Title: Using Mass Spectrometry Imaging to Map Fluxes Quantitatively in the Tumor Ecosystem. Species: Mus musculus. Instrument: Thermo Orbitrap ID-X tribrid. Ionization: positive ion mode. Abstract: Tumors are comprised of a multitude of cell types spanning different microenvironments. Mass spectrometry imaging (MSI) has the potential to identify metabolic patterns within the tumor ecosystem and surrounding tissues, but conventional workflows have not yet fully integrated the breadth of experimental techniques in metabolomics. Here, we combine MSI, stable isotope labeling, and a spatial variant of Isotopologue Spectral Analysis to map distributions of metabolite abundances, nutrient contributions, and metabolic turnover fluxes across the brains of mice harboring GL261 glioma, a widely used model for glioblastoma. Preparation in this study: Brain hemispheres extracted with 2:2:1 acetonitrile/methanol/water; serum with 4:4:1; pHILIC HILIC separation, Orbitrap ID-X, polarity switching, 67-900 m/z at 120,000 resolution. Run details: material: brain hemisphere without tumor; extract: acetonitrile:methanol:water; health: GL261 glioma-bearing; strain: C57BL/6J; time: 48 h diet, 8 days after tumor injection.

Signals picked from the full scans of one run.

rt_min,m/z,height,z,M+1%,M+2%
10.10,365.207,2.5e3,-,-,-
10.10,151.087,2.3e3,-,-,-
10.14,146.980,6.7e4,-,-,-
10.14,116.143,5.4e3,-,-,-
10.14,72.081,5.3e3,-,-,-
10.14,157.028,5.1e3,-,-,-
10.14,95.060,4.8e3,-,-,-
10.14,113.071,3.8e3,-,-,-
10.14,413.988,3.6e3,-,-,-
10.14,279.960,3.4e3,-,-,-
10.17,90.073,1.2e4,-,-,-
10.17,191.091,3.2e3,-,-,-
10.17,244.191,2.4e3,-,-,-
10.20,166.086,9.8e3,-,-,-
10.20,89.070,7.7e3,-,-,-
10.20,86.060,6.1e3,-,-,-
10.20,87.063,3.8e3,-,-,-
10.20,132.056,3.5e3,-,-,-
10.20,130.966,2.8e3,-,-,-
10.20,124.039,2.8e3,-,-,-
10.23,88.067,7.9e3,-,-,-
10.23,132.102,5.5e3,-,-,-
10.23,476.840,3.9e3,-,-,-
10.23,234.077,2.4e3,-,-,-
10.27,352.928,4.2e4,-,-,-
10.27,146.979,1.3e4,-,-,-
10.27,236.934,8.4e3,-,-,-
10.27,239.135,2.4e3,-,-,-
10.30,152.071,4.4e3,-,-,-
10.30,111.092,4.3e3,-,-,-
10.30,139.018,3.9e3,-,-,-
10.30,137.046,3.3e3,-,-,-
10.30,97.076,2.9e3,-,-,-
10.30,154.061,2.4e3,-,-,-
10.33,104.107,6.8e4,-,-,-
10.33,91.029,5.0e4,-,-,-
10.33,90.091,3.1e4,-,-,-
10.33,130.159,1.8e4,-,-,-
10.33,90.055,1.7e4,-,-,-
10.33,273.917,1.0e4,-,-,-
10.33,115.087,1.0e4,-,-,-
10.33,87.044,8.1e3,-,-,-
10.33,139.123,7.0e3,-,-,-
10.33,113.107,6.9e3,-,-,-
10.33,116.071,6.3e3,-,-,-
10.33,123.040,5.3e3,-,-,-
10.33,72.081,5.2e3,-,-,-
10.33,102.055,4.7e3,-,-,-
10.33,191.091,4.7e3,-,-,-
10.33,332.331,3.4e3,-,-,-
10.33,114.055,3.2e3,-,-,-
10.33,120.081,2.8e3,-,-,-
10.36,212.092,4.2e4,-,-,-
10.36,79.041,1.7e4,-,-,-
10.36,374.910,5.3e3,-,-,-
10.40,74.096,1.9e4,-,-,-
10.40,246.177,3.7e3,-,-,-
10.40,139.018,3.6e3,-,-,-
10.43,146.980,5.6e4,-,-,-
10.43,246.181,3.9e4,1,13,-
10.43,111.055,4.7e3,-,-,-
10.43,123.080,4.3e3,-,-,-
10.43,456.854,3.1e3,-,-,-
10.43,160.097,2.3e3,-,-,-
10.46,81.045,5.0e4,-,-,-
10.46,166.086,2.3e4,-,-,-
10.46,87.044,8.1e3,-,-,-
10.46,93.040,7.8e3,-,-,-
10.46,89.060,6.1e3,-,-,-
10.46,255.098,3.6e3,-,-,-
10.46,152.092,3.6e3,-,-,-
10.46,222.029,2.7e3,-,-,-
10.46,75.055,2.6e3,-,-,-
10.49,123.055,6.0e4,1,7,-
10.49,74.096,5.9e4,1,5,-
10.49,123.964,1.3e4,-,-,-
10.49,100.112,1.3e4,-,-,-
10.49,145.134,1.1e4,-,-,-
10.49,96.044,4.1e3,-,-,-
10.49,102.055,3.9e3,-,-,-
10.49,86.096,3.9e3,-,-,-
10.49,260.114,3.8e3,-,-,-
10.49,116.002,3.5e3,-,-,-
10.49,118.123,2.4e3,-,-,-
10.49,146.081,2.3e3,-,-,-
10.49,133.097,2.3e3,-,-,-
10.53,92.036,4.0e4,-,-,-
10.53,137.071,1.2e4,-,-,-
10.53,112.051,1.1e4,-,-,-
10.53,116.071,6.8e3,-,-,-
10.53,72.081,6.0e3,-,-,-
10.53,130.086,4.3e3,-,-,-
10.53,397.993,3.6e3,-,-,-
10.53,161.165,2.9e3,-,-,-
10.53,74.060,2.9e3,-,-,-
10.53,193.133,2.7e3,-,-,-
10.53,528.887,2.7e3,-,-,-
10.56,104.037,1.3e4,-,-,-
10.56,87.044,9.0e3,-,-,-
10.56,86.060,6.7e3,-,-,-
